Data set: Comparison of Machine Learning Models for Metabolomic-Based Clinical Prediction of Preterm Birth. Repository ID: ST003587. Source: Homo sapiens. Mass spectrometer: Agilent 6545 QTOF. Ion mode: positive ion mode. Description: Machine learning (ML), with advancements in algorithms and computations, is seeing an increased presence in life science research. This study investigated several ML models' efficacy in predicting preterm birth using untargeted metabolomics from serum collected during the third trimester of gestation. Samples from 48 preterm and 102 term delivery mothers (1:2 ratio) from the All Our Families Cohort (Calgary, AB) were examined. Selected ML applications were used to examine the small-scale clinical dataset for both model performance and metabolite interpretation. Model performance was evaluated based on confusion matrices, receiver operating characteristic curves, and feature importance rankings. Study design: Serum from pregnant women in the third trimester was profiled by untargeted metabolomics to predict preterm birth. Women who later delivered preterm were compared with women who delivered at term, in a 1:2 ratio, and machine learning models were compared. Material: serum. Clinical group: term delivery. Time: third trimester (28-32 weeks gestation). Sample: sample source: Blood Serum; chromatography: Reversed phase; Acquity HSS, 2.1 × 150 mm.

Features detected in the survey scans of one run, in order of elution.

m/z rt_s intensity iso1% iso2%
465.244 538 6.7e2 - -
209.189 539 3.8e3 15 -
520.321 539 1.5e3 - -
135.116 539 6.4e2 - -
191.179 539 1.5e3 - -
458.252 540 6.1e2 - -
119.085 540 2.5e3 - -
846.440 540 1.9e3 46 -
247.596 540 1.4e3 27 -
234.148 540 1.2e3 - -
281.137 540 1.1e3 - -
135.080 540 1.0e3 - -
867.369 540 8.7e2 55 -
274.179 540 8.3e2 - -
183.080 540 6.8e2 - -
542.835 540 6.3e2 - -
227.082 540 2.7e3 25 -
363.176 540 8.2e2 - -
499.162 540 6.7e2 - -
91.054 540 6.0e2 - -
490.289 541 2.2e3 27 -
285.203 541 1.0e3 - -
517.842 541 5.9e2 - -
253.631 541 1.8e3 28 -
542.332 541 1.2e3 - -
295.188 542 1.1e3 - -
600.375 542 1.0e3 56 -
495.829 542 7.9e2 - -
558.418 542 7.0e2 - -
498.307 542 2.1e3 52 -
393.220 542 8.5e2 - -
805.411 542 2.5e3 42 17
569.328 542 1.4e3 41 -
564.377 543 1.5e3 - -
369.225 543 1.1e3 - -
176.143 544 2.4e3 14 -
473.816 544 8.1e2 57 -
239.161 545 9.8e2 - -
212.200 545 7.9e2 - -
476.294 546 3.1e3 42 -
454.281 546 3.8e3 13 -
198.185 546 1.0e3 - -
122.096 546 9.5e2 - -
269.171 546 6.5e2 - -
578.361 546 9.7e2 61 -
279.192 546 9.6e2 - -
220.167 546 6.0e2 - -
219.137 547 7.3e2 - -
241.119 547 5.7e2 - -
454.782 547 1.7e3 29 -
274.179 548 3.8e3 16 -
520.351 548 1.5e3 22 -
197.593 548 8.8e2 - -
190.159 548 2.5e3 17 -
514.393 548 7.4e2 - -
238.170 548 6.1e2 - -
307.223 549 8.7e2 - -
344.314 549 6.7e2 - -
497.270 549 1.3e3 24 -
494.322 549 1.1e3 35 -
292.190 549 8.2e2 - -
556.349 549 7.3e2 - -
278.638 549 2.0e3 - -
276.195 549 1.1e3 - -
451.803 549 9.5e2 - -
294.210 549 9.4e2 - -
540.304 550 2.2e3 25 -
255.156 550 6.2e2 - -
432.268 550 3.7e3 43 -
335.160 551 3.3e3 18 -
425.213 551 2.9e3 21 -
303.192 551 1.9e3 - -
841.547 551 6.8e2 - -
279.139 551 6.2e2 - -
275.161 551 7.7e2 - -
470.366 551 6.8e2 - -
615.380 552 1.1e3 - -
429.790 552 9.1e2 47 -
327.212 552 5.9e2 - -
542.323 552 3.8e3 24 -
495.189 553 1.4e3 22 -
290.638 553 1.1e3 - -
564.304 553 1.1e3 29 -
637.393 553 8.2e2 - -
512.215 553 7.8e2 - -
615.882 553 6.6e2 44 -
534.335 553 5.8e2 - -
483.225 553 1.0e3 - -
353.207 553 8.7e2 - -
831.415 553 7.1e2 - -
332.278 553 3.7e3 17 -
191.179 553 3.5e3 17 -
427.267 553 1.5e3 25 -
135.116 553 1.5e3 - -
540.246 553 1.3e3 26 -
324.141 553 1.2e3 - -
365.170 553 1.2e3 - -
462.304 553 9.2e2 - -
319.187 553 7.4e2 - -
297.241 553 6.7e2 - -
445.278 554 4.2e3 19 -
242.117 554 3.4e3 27 -
235.166 554 3.0e3 - -
360.309 554 2.8e3 22 -
209.189 554 9.0e2 - -
489.241 554 8.9e2 - -
399.264 554 5.7e2 - -
410.255 554 4.2e3 37 -
253.215 554 1.1e3 - -
249.145 554 6.4e2 - -
315.192 554 5.7e2 - -
797.521 554 1.3e3 - -
407.777 555 8.6e2 50 -
175.604 555 6.2e2 - -
593.366 555 1.6e3 54 -
334.293 555 1.6e3 - -
673.421 555 6.1e2 - -
397.254 555 3.4e3 25 -
73.064 555 9.7e2 - -
289.236 556 1.9e3 16 -
511.286 556 1.7e3 30 -
145.122 556 1.5e3 - -
227.200 557 1.6e3 - -
388.242 557 3.5e3 - -
186.185 557 2.2e3 - -
310.200 557 8.8e2 - -
753.495 558 2.7e3 33 -
305.207 558 1.2e3 24 -
568.876 558 6.6e2 - -
571.354 559 2.2e3 24 -
358.257 559 2.1e3 23 -
295.189 559 1.2e3 - -
313.200 559 6.3e2 - -
388.744 559 1.3e3 - -
351.155 560 5.8e2 - -
571.856 560 1.1e3 - -
546.863 560 9.3e2 - -
445.197 560 6.0e2 - -
431.296 561 4.4e3 21 -
516.304 561 3.3e3 20 -
266.638 561 2.7e3 30 -
704.513 561 6.1e2 - -
549.341 562 3.2e3 46 -
365.171 562 1.2e3 - -
547.365 562 5.7e2 - -
354.226 563 1.7e3 25 -
366.228 563 1.1e3 - -
331.151 563 4.0e3 17 -
415.210 563 3.5e3 19 -
710.471 563 1.5e3 24 -
460.267 563 1.5e3 - -
453.166 563 8.2e2 - -
527.328 564 3.7e3 19 -
511.286 564 2.3e3 22 -
357.277 564 6.9e2 - -
336.164 564 6.3e2 - -
851.395 564 6.2e2 - -
353.229 564 1.2e3 - -
227.082 564 8.7e2 - -
527.830 565 1.9e3 37 -
524.850 565 1.1e3 56 -
466.615 565 6.2e2 - -
417.246 565 5.8e2 - -
439.263 566 9.4e2 - -
274.179 566 1.7e3 17 -
186.185 566 1.1e3 - -
349.196 566 8.4e2 - -
502.837 566 1.3e3 - -
483.254 566 8.2e2 - -
418.305 566 7.7e2 - -
329.207 567 2.1e3 19 -
198.601 567 1.6e3 39 -
291.155 567 1.3e3 - -
401.173 567 7.8e2 - -
298.200 567 7.5e2 - -
178.088 567 6.1e2 - -
219.114 567 2.8e3 26 -
161.096 567 1.5e3 - -
259.167 567 1.1e3 - -
366.164 567 7.1e2 - -
228.101 567 6.7e2 - -
298.176 567 7.1e2 - -
367.207 568 1.8e3 20 -
485.145 568 1.4e3 - -
660.486 568 7.8e2 - -
478.291 568 2.0e3 27 -
500.273 568 6.7e2 - -
326.231 568 1.4e3 - -
325.176 568 1.1e3 - -
258.623 568 7.4e2 - -
201.976 568 6.4e2 - -
281.173 569 9.4e2 - -
503.339 569 8.0e2 35 -
333.166 569 1.0e3 - -
451.939 569 5.9e2 - -
337.103 570 2.3e3 16 -
666.444 570 2.0e3 - -
644.401 570 1.2e3 - -
387.270 570 8.8e2 - -
480.824 570 1.6e3 - -
